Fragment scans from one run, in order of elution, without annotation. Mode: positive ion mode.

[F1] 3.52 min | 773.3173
WEAK, below 5%: 386.1649, 297.1820 | MEDIUM, 5-20%: 429.1521, 367.1512 | STRONG, above 20% of base peak: 385.1622, 341.1722

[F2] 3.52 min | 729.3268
WEAK, below 5%: 386.1655 | STRONG, above 20% of base peak: 385.1619, 729.3241, 341.1727

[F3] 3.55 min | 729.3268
WEAK, below 5%: 386.1663 | STRONG, above 20% of base peak: 385.1628, 729.3260, 341.1726

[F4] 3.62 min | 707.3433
WEAK, below 5%: 211.1475, 271.2492, 239.1445, 679.3491, 285.1473, 299.1645 | MEDIUM, 5-20%: 707.3441, 313.1429, 272.1718 | STRONG, above 20% of base peak: 271.1694, 345.1696, 317.1751

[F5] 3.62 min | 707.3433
WEAK, below 5%: 240.1460, 243.1362 | MEDIUM, 5-20%: 285.1501, 257.1529, 267.1367, 225.1264, 169.1011, 313.1432, 199.1493, 299.1639 | STRONG, above 20% of base peak: 211.1484, 271.1691, 239.1433, 197.1326

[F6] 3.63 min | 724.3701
WEAK, below 5%: 211.1473, 273.1856, 271.2507, 197.1313, 285.1492, 257.1531, 272.1724, 346.1737 | MEDIUM, 5-20%: 313.1430, 239.1428, 299.1628 | STRONG, above 20% of base peak: 271.1694, 345.1695, 317.1748

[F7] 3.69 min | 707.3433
WEAK, below 5%: 257.1532, 197.1315 | MEDIUM, 5-20%: 239.1425, 299.1635, 211.1474, 285.1472, 317.1742, 345.1677, 327.1575, 267.1371, 272.1721 | STRONG, above 20% of base peak: 271.1693, 313.1432, 365.2297

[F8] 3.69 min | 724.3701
WEAK, below 5%: 271.2502, 272.1719, 314.1465 | MEDIUM, 5-20%: 317.1744, 239.1428, 299.1637, 707.3436, 327.1591, 285.1483, 211.1474, 267.1364 | STRONG, above 20% of base peak: 271.1693, 313.1438, 345.1694

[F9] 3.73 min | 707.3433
WEAK, below 5%: 366.2318, 346.1727, 365.3037, 267.1364 | MEDIUM, 5-20%: 299.1638, 317.1746, 327.1595, 285.1483 | STRONG, above 20% of base peak: 365.2297, 707.3424, 271.1690, 345.1694, 313.1426

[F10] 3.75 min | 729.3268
WEAK, below 5%: 386.1658, 685.3339 | STRONG, above 20% of base peak: 385.1627, 729.3259, 341.1729

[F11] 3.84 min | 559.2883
WEAK, below 5%: 328.1571 | MEDIUM, 5-20%: 267.0989, 559.2864, 267.1351, 111.0042, 280.2616, 157.1004, 239.1035, 415.1727, 83.0096 | STRONG, above 20% of base peak: 327.1564, 249.0880, 111.0414, 179.0835

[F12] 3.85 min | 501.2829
WEAK, below 5%: 358.1714, 183.1152, 501.2810, 69.0337, 229.1180, 248.1019, 358.3431 | MEDIUM, 5-20%: 218.0931 | STRONG, above 20% of base peak: 251.1042, 83.0491, 357.1689, 291.1243, 401.1537, 269.1142

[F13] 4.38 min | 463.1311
WEAK, below 5%: 224.0647, 281.1337, 208.0334, 223.1357 | MEDIUM, 5-20%: 149.0444, 266.9986, 73.0465, 341.0182, 297.0826, 282.0516 | STRONG, above 20% of base peak: 281.0514, 223.0636, 207.0315, 355.0695

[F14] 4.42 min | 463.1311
WEAK, below 5%: 73.0457, 341.0192, 266.9980, 445.1205 | MEDIUM, 5-20%: 429.0881, 167.0543, 207.0321, 224.0649 | STRONG, above 20% of base peak: 223.0633, 297.0827, 281.0512, 371.1013, 355.0702, 149.0445

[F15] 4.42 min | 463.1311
WEAK, below 5%: 282.0511, 281.1315, 223.1369, 208.0321, 133.0125 | MEDIUM, 5-20%: 149.0441, 266.9991, 73.0462, 341.0190, 297.0822 | STRONG, above 20% of base peak: 281.0514, 223.0636, 207.0320, 355.0702

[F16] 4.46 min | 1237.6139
WEAK, below 5%: 574.2713 | STRONG, above 20% of base peak: 573.2675, 1237.6102, 687.3350

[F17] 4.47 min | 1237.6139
WEAK, below 5%: 527.2623, 283.1519 | MEDIUM, 5-20%: 291.1230, 473.2151, 83.0492, 574.2700, 627.3118 | STRONG, above 20% of base peak: 573.2666, 237.1463, 687.3338

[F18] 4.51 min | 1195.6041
WEAK, below 5%: 646.3283, 574.2718, 645.4518 | STRONG, above 20% of base peak: 645.3237, 573.2661, 1195.5995

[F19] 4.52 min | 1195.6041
MEDIUM, 5-20%: 83.0488, 545.2711, 253.0834, 397.1975, 231.1010, 171.0789 | STRONG, above 20% of base peak: 645.3235, 573.2659, 585.3021, 237.1464, 341.1350, 485.2509, 473.2135, 441.1881

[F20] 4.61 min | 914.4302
WEAK, below 5%: 382.1622, 197.1311, 429.1497, 526.5513, 171.1141, 134.1031, 155.0846, 593.3408, 430.1542, 167.1011 | MEDIUM, 5-20%: 364.1502 | STRONG, above 20% of base peak: 508.2672, 526.2766, 385.1601

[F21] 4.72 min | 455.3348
WEAK, below 5%: 312.3424, 394.1906, 199.0444 | MEDIUM, 5-20%: 394.1314, 199.0225 | STRONG, above 20% of base peak: 140.9515, 198.9714, 95.0855, 278.9748, 123.0780, 312.2913

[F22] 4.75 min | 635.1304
MEDIUM, 5-20%: 416.1981, 547.2324, 158.9622, 301.1396, 282.1705, 575.2595, 81.0285, 473.2288, 149.1314, 313.0641, 498.1981, 593.2733, 315.1716 | STRONG, above 20% of base peak: 635.1275

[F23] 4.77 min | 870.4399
MEDIUM, 5-20%: 367.1728, 674.3449, 323.1607, 523.8423, 249.0359, 278.1732, 283.1340, 387.7065 | STRONG, above 20% of base peak: 508.2653, 341.1714, 483.2728, 526.2760, 366.1661, 385.1599

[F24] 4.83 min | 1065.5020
MEDIUM, 5-20%: 423.9135, 929.3270, 1033.4934, 1032.8810, 423.9949, 657.3297, 1034.1259, 986.3206, 1033.7365 | STRONG, above 20% of base peak: 1065.4999, 1032.5072, 673.3210, 471.2303, 186.2209

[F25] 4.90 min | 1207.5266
WEAK, below 5%: 583.2335, 615.3817, 593.2781 | MEDIUM, 5-20%: 539.2396, 616.2611 | STRONG, above 20% of base peak: 615.2574, 1207.5262

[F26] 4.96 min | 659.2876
WEAK, below 5%: 593.2422, 625.2604, 517.6099, 553.2429, 615.2772, 599.3235, 641.4235, 561.4850, 615.3206, 656.2182, 351.2840 | MEDIUM, 5-20%: 616.2818, 640.7875 | STRONG, above 20% of base peak: 659.2863

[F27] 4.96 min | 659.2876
WEAK, below 5%: 416.1594, 461.1872, 523.2192 | MEDIUM, 5-20%: 287.1371, 641.2534, 593.2456, 287.1603, 555.2324, 613.4104, 533.3309, 387.2580, 547.2272, 625.2887 | STRONG, above 20% of base peak: 659.2858

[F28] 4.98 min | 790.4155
WEAK, below 5%: 102.0915, 600.9410, 140.0699 | MEDIUM, 5-20%: 442.1842 | STRONG, above 20% of base peak: 790.4138

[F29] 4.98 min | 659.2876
WEAK, below 5%: 554.2438, 375.2417, 529.3857, 642.5471, 561.3624, 462.3279, 594.2870 | MEDIUM, 5-20%: 576.2404, 357.1094, 41.0387, 594.2385, 596.2521, 460.7220 | STRONG, above 20% of base peak: 659.2858

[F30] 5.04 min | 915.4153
WEAK, below 5%: 339.1559, 385.2329, 466.2599, 386.1646, 341.1726, 137.0932 | MEDIUM, 5-20%: 527.2631, 367.1508, 321.1454, 484.2742 | STRONG, above 20% of base peak: 385.1616, 483.2715, 429.1508, 465.2610

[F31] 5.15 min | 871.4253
WEAK, below 5%: 339.1565, 484.2712, 321.1462, 483.3834, 611.4614, 341.2396 | MEDIUM, 5-20%: 527.2605 | STRONG, above 20% of base peak: 483.2705, 341.1718, 385.1620, 465.2593

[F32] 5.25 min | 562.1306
WEAK, below 5%: 546.1196, 544.2288 | MEDIUM, 5-20%: 300.0961, 559.3672, 292.9757, 55.0789 | STRONG, above 20% of base peak: 55.0545, 544.1094, 562.1326

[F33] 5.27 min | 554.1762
WEAK, below 5%: 282.0522, 267.9983, 45.0145, 248.9886, 149.0447, 73.0881 | MEDIUM, 5-20%: 355.0700, 265.0190, 147.0650 | STRONG, above 20% of base peak: 73.0464, 207.0321, 266.9993, 281.0518, 223.0631

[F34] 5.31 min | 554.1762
WEAK, below 5%: 266.9968, 341.0143, 356.0695, 224.0609, 225.1491, 147.0661 | MEDIUM, 5-20%: 281.0503, 73.0454, 297.0821, 429.0809, 207.0308 | STRONG, above 20% of base peak: 355.0696, 223.0624, 371.1005

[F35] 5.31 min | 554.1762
WEAK, below 5%: 283.2599, 127.1119, 341.0171 | MEDIUM, 5-20%: 355.0680, 265.0197, 282.0489, 268.0000, 208.0319, 324.9821 | STRONG, above 20% of base peak: 73.0466, 207.0315, 281.0502, 266.9984, 223.0618

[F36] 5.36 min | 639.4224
WEAK, below 5%: 622.2748, 580.2642, 553.2766, 465.2253, 508.2851, 536.2736, 503.2433 | MEDIUM, 5-20%: 535.2709, 595.2884, 579.2591, 507.2759 | STRONG, above 20% of base peak: 639.4218, 621.2703, 552.2729

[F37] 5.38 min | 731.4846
WEAK, below 5%: 325.2386, 157.1018, 284.1660, 602.5129, 545.3836, 724.7272, 267.1403, 713.3517, 603.2704, 312.7955, 544.2849, 344.6504 | STRONG, above 20% of base peak: 731.4850, 344.1855

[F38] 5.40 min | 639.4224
MEDIUM, 5-20%: 621.2701, 535.2701, 579.2579, 552.2751 | STRONG, above 20% of base peak: 639.4208

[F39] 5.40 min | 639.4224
WEAK, below 5%: 561.2485, 503.2441, 553.2781, 536.2726 | MEDIUM, 5-20%: 622.2739, 580.2643, 551.2629, 507.2755 | STRONG, above 20% of base peak: 639.4210, 621.2703, 552.2726, 579.2596, 535.2698, 595.2903

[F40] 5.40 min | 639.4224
MEDIUM, 5-20%: 551.2645, 466.2354, 536.2736 | STRONG, above 20% of base peak: 552.2724, 535.2701, 503.2434, 465.2289, 507.2751, 579.2595, 421.2391, 451.2128, 561.2499, 508.2818, 537.2501

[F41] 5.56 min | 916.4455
WEAK, below 5%: 55.0541, 385.1811, 339.3925, 40.9986, 344.1847, 492.3753, 243.2107, 241.1574 | MEDIUM, 5-20%: 626.3290, 291.1212 | STRONG, above 20% of base peak: 916.4456, 384.1787, 83.0489, 816.3905

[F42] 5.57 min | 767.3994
WEAK, below 5%: 723.5425 | MEDIUM, 5-20%: 399.1780, 724.4113 | STRONG, above 20% of base peak: 723.4084, 767.4004

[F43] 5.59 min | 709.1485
WEAK, below 5%: 691.3181, 69.0457, 597.4894, 629.4719, 611.4713, 656.9448, 374.1003, 688.5065, 575.5017, 611.4249 | STRONG, above 20% of base peak: 709.1491

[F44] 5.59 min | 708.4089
WEAK, below 5%: 384.1783, 102.0906, 372.1079, 371.1038, 629.4781, 373.0999, 355.0708, 298.0815, 374.1008, 704.7324, 674.1552, 704.9152, 53.0031 | STRONG, above 20% of base peak: 708.4105

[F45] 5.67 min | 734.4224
WEAK, below 5%: 536.4919, 79.0531, 227.2350, 161.1310, 622.4863, 385.1776 | MEDIUM, 5-20%: 554.5048, 384.1801, 570.5089, 571.5108, 553.5021 | STRONG, above 20% of base peak: 734.4238, 572.5149, 690.4048

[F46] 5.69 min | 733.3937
WEAK, below 5%: 689.4028, 571.6270 | MEDIUM, 5-20%: 733.3953, 553.5039 | STRONG, above 20% of base peak: 571.5134, 570.5095

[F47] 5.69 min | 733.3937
WEAK, below 5%: 733.3979, 280.2644, 272.2587, 263.2582, 571.6379, 60.0449 | MEDIUM, 5-20%: 689.4034, 552.4984, 535.4967 | STRONG, above 20% of base peak: 571.5134, 553.5018, 570.5096

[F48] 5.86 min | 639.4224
WEAK, below 5%: 501.3250, 513.3171, 551.3707, 592.3732, 447.2348, 489.3139, 429.2589, 168.0638 | MEDIUM, 5-20%: 553.3511, 593.3819, 606.2836, 621.4153, 512.3456 | STRONG, above 20% of base peak: 639.4233

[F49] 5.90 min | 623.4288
MEDIUM, 5-20%: 549.2463, 81.0700, 553.3476, 345.2029, 435.2136, 545.2491, 462.1992, 463.2149, 99.0795, 521.2154 | STRONG, above 20% of base peak: 564.2748, 623.4291, 477.2271, 289.1764

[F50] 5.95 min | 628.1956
WEAK, below 5%: 207.0312, 149.0446 | MEDIUM, 5-20%: 429.0885, 281.0515, 445.1204, 341.0181, 297.0823, 266.9990, 73.0464, 356.0708, 372.1022 | STRONG, above 20% of base peak: 355.0705, 371.1020, 223.0637

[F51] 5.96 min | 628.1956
WEAK, below 5%: 282.0510, 73.0886, 267.9991, 268.9788 | MEDIUM, 5-20%: 147.0651, 149.0443, 324.9880 | STRONG, above 20% of base peak: 73.0466, 266.9993, 281.0517, 207.0320, 355.0706, 223.0631, 341.0178

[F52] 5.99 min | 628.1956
WEAK, below 5%: 324.9867, 149.0441, 356.0725, 267.9987, 221.0845, 209.0122 | MEDIUM, 5-20%: 147.0647 | STRONG, above 20% of base peak: 73.0464, 266.9988, 281.0516, 207.0318, 355.0708, 223.0638, 341.0174

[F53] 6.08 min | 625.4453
WEAK, below 5%: 270.8965, 477.2503 | MEDIUM, 5-20%: 268.2068, 458.2169, 309.2468, 566.0037, 269.1412, 291.9955, 621.6725 | STRONG, above 20% of base peak: 625.4415, 319.2218, 301.2080, 81.0303, 607.4318

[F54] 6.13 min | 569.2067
WEAK, below 5%: 95.1125, 527.7092, 315.2337, 46.0626 | MEDIUM, 5-20%: 315.2085, 465.3318 | STRONG, above 20% of base peak: 569.2090, 95.0846

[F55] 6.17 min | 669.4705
WEAK, below 5%: 422.7545, 646.9250, 281.2626 | MEDIUM, 5-20%: 646.4281, 334.2055, 73.0461, 598.4232, 319.2256, 532.3740, 339.1685, 79.0533 | STRONG, above 20% of base peak: 669.4718, 333.2028, 389.2306

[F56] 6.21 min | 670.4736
MEDIUM, 5-20%: 121.1004, 85.0642, 97.1030, 225.0788, 389.2316, 390.2311, 318.2101, 119.0838, 221.0836, 341.0127, 320.2246, 334.2105, 60.0427 | STRONG, above 20% of base peak: 670.4754

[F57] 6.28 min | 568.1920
MEDIUM, 5-20%: 415.0364, 367.0745, 520.1396, 298.0795, 372.1013, 147.0672, 186.2204, 191.1425 | STRONG, above 20% of base peak: 371.1016, 519.1404, 503.1082, 237.0791, 281.0515, 355.0710

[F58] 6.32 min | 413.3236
WEAK, below 5%: 81.1138 | STRONG, above 20% of base peak: 81.0694, 71.0840, 413.3258, 100.0740

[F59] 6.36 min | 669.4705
MEDIUM, 5-20%: 651.4551, 652.4692, 500.3464, 263.1611, 499.3359, 391.2414, 485.3310, 582.3839, 529.3482, 553.3834 | STRONG, above 20% of base peak: 669.4702, 581.3807, 540.3824, 598.3844

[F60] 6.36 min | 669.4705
MEDIUM, 5-20%: 335.2169, 652.4606, 345.8972 | STRONG, above 20% of base peak: 581.3833, 669.4762, 429.2604, 79.0531, 73.0464, 155.0298, 416.2523, 375.2125, 321.1617, 139.0357, 471.3113

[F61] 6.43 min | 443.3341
MEDIUM, 5-20%: 261.1415, 324.6525 | STRONG, above 20% of base peak: 443.3372, 440.9342

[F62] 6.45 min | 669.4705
MEDIUM, 5-20%: 137.0590, 333.2010 | STRONG, above 20% of base peak: 389.2344, 669.4688, 543.3690, 583.3977, 57.0691, 73.0457, 263.1275, 81.0675, 445.2926, 623.4191, 513.3552, 498.3299

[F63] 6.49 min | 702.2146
WEAK, below 5%: 430.0895, 446.1217 | MEDIUM, 5-20%: 223.0634, 341.0172, 221.0833, 149.0436, 503.1080, 167.0555 | STRONG, above 20% of base peak: 371.1018, 355.0702, 429.0888, 445.1205, 281.0517, 297.0833

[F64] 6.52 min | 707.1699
WEAK, below 5%: 102.0882, 703.0421, 433.1239, 88.0734, 703.4809, 374.4320, 375.0937, 703.0719, 703.5394, 88.0924, 374.4586 | STRONG, above 20% of base peak: 707.1705

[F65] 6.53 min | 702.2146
MEDIUM, 5-20%: 445.1196, 133.0857, 149.0437, 101.0713, 73.0466, 341.0178, 475.3368, 281.0520, 355.0707, 573.4896, 102.1255 | STRONG, above 20% of base peak: 371.1004, 429.0901, 223.0659

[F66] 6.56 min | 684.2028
MEDIUM, 5-20%: 281.0472, 221.0844, 341.0151, 207.0295, 430.0851, 295.1004, 223.0622, 277.2147, 175.1305, 60.0808, 147.0641 | STRONG, above 20% of base peak: 429.0887, 684.1993, 355.0702

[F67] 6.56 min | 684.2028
MEDIUM, 5-20%: 223.0633, 324.9876, 400.9839, 474.9999, 121.1002, 341.9304 | STRONG, above 20% of base peak: 341.0178, 73.0469, 147.0651, 266.9991, 221.0820, 207.0331, 281.0521, 355.0710

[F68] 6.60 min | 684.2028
WEAK, below 5%: 73.0449, 429.1725 | MEDIUM, 5-20%: 295.1030, 400.9860, 207.0315, 445.1208, 430.0886, 563.0784 | STRONG, above 20% of base peak: 429.0886, 684.2010, 221.0829, 341.0181, 281.0509, 355.0712

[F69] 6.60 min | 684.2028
WEAK, below 5%: 400.9794 | MEDIUM, 5-20%: 223.0636, 401.9804, 429.0861, 342.0198, 71.0851 | STRONG, above 20% of base peak: 341.0175, 73.0463, 221.0846, 267.0002, 147.0653, 355.0671, 281.0515, 207.0312

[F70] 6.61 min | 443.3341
STRONG, above 20% of base peak: 443.3327, 261.1303

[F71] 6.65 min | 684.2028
MEDIUM, 5-20%: 324.9857, 266.9985, 342.0174, 281.0501, 265.0208, 266.0211, 86.0620, 342.0772 | STRONG, above 20% of base peak: 341.0178, 73.0466, 147.0657, 355.0728, 221.0833, 207.0329

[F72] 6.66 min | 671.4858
WEAK, below 5%: 212.1203, 540.9538, 129.1202, 207.1130, 98.8868 | MEDIUM, 5-20%: 73.0463, 225.0721, 209.1133, 326.9423, 583.3882, 120.0876, 336.1796, 335.2169 | STRONG, above 20% of base peak: 543.3688

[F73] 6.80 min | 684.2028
WEAK, below 5%: 282.0534, 101.0708 | MEDIUM, 5-20%: 221.0862, 445.1135, 207.0302, 295.1032, 275.1986, 430.0840, 489.0549 | STRONG, above 20% of base peak: 429.0884, 341.0187, 684.2016, 355.0693, 281.0521

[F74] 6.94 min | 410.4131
WEAK, below 5%: 393.3142 | MEDIUM, 5-20%: 188.2252 | STRONG, above 20% of base peak: 186.2206, 187.2240

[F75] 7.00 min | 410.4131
WEAK, below 5%: 44.9553 | MEDIUM, 5-20%: 369.0946, 57.0826, 188.2237, 381.7226 | STRONG, above 20% of base peak: 186.2200, 187.2219, 57.0673, 130.1591, 186.1986

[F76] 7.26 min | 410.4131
WEAK, below 5%: 46.9180 | MEDIUM, 5-20%: 131.1596, 60.0444 | STRONG, above 20% of base peak: 186.2220, 187.2262

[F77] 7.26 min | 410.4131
WEAK, below 5%: 59.9453, 170.8110 | MEDIUM, 5-20%: 131.1622, 130.1582 | STRONG, above 20% of base peak: 187.2263, 186.2209, 145.0276

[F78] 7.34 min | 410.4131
WEAK, below 5%: 285.2261 | MEDIUM, 5-20%: 57.0694, 285.1922 | STRONG, above 20% of base peak: 186.2206, 187.2237

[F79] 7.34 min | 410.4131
WEAK, below 5%: 130.1602, 187.7744 | MEDIUM, 5-20%: 129.1461, 187.2249, 131.1595 | STRONG, above 20% of base peak: 186.2222

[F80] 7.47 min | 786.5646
WEAK, below 5%: 541.9410 | MEDIUM, 5-20%: 575.5914, 114.8512 | STRONG, above 20% of base peak: 575.5062, 60.0443, 102.0906, 786.5633, 633.1693

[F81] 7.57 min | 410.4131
MEDIUM, 5-20%: 213.8903 | STRONG, above 20% of base peak: 187.2255, 186.2223

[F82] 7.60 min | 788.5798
WEAK, below 5%: 102.1290, 60.0832 | MEDIUM, 5-20%: 102.0750 | STRONG, above 20% of base peak: 102.0906, 60.0442, 101.0694, 788.5779

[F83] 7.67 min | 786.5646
WEAK, below 5%: 102.1102 | MEDIUM, 5-20%: 742.5050, 272.0702, 469.6946, 41.9513, 742.5333, 60.0776 | STRONG, above 20% of base peak: 60.0443, 102.0893, 685.4741, 786.5588

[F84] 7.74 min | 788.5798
WEAK, below 5%: 102.1306, 575.5029 | MEDIUM, 5-20%: 60.0449 | STRONG, above 20% of base peak: 102.0907, 788.5828

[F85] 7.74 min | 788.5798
WEAK, below 5%: 339.1008, 192.1132, 60.0822, 481.4460 | MEDIUM, 5-20%: 101.9969, 399.3824, 61.0472 | STRONG, above 20% of base peak: 60.0443, 102.0914

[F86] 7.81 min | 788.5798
WEAK, below 5%: 457.2034, 576.3892, 102.1371, 372.1369 | MEDIUM, 5-20%: 234.1410, 372.1011, 102.8500 | STRONG, above 20% of base peak: 102.0911, 788.5845, 60.0442, 102.0737, 737.2302

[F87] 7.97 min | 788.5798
WEAK, below 5%: 102.1220, 60.0730, 463.3139, 261.9299 | MEDIUM, 5-20%: 60.0198, 203.1431, 562.4839, 188.9265 | STRONG, above 20% of base peak: 102.0912, 60.0445

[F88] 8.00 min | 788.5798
WEAK, below 5%: 90.1183, 263.8108, 771.0272, 124.0115 | MEDIUM, 5-20%: 60.0446 | STRONG, above 20% of base peak: 102.0914, 101.0723

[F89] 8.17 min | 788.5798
WEAK, below 5%: 78.8728, 784.1975, 326.1553, 410.2632, 485.4173, 266.1456 | MEDIUM, 5-20%: 203.1246, 735.6191 | STRONG, above 20% of base peak: 102.0911, 60.0436, 788.5881

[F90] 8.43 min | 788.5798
WEAK, below 5%: 102.1398, 59.9270, 126.9291 | MEDIUM, 5-20%: 788.5828 | STRONG, above 20% of base peak: 102.0910, 60.0443

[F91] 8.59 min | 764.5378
WEAK, below 5%: 102.1294, 101.0708 | STRONG, above 20% of base peak: 102.0911, 764.5390, 60.0438

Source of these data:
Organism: Thapsia garganica
Preparation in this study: Tissues snap frozen, stored at -20C, extracted and analysed by LC-MS on an Agilent 6545 Q-TOF.
Study: Thapsia Chemical Defense
MassIVE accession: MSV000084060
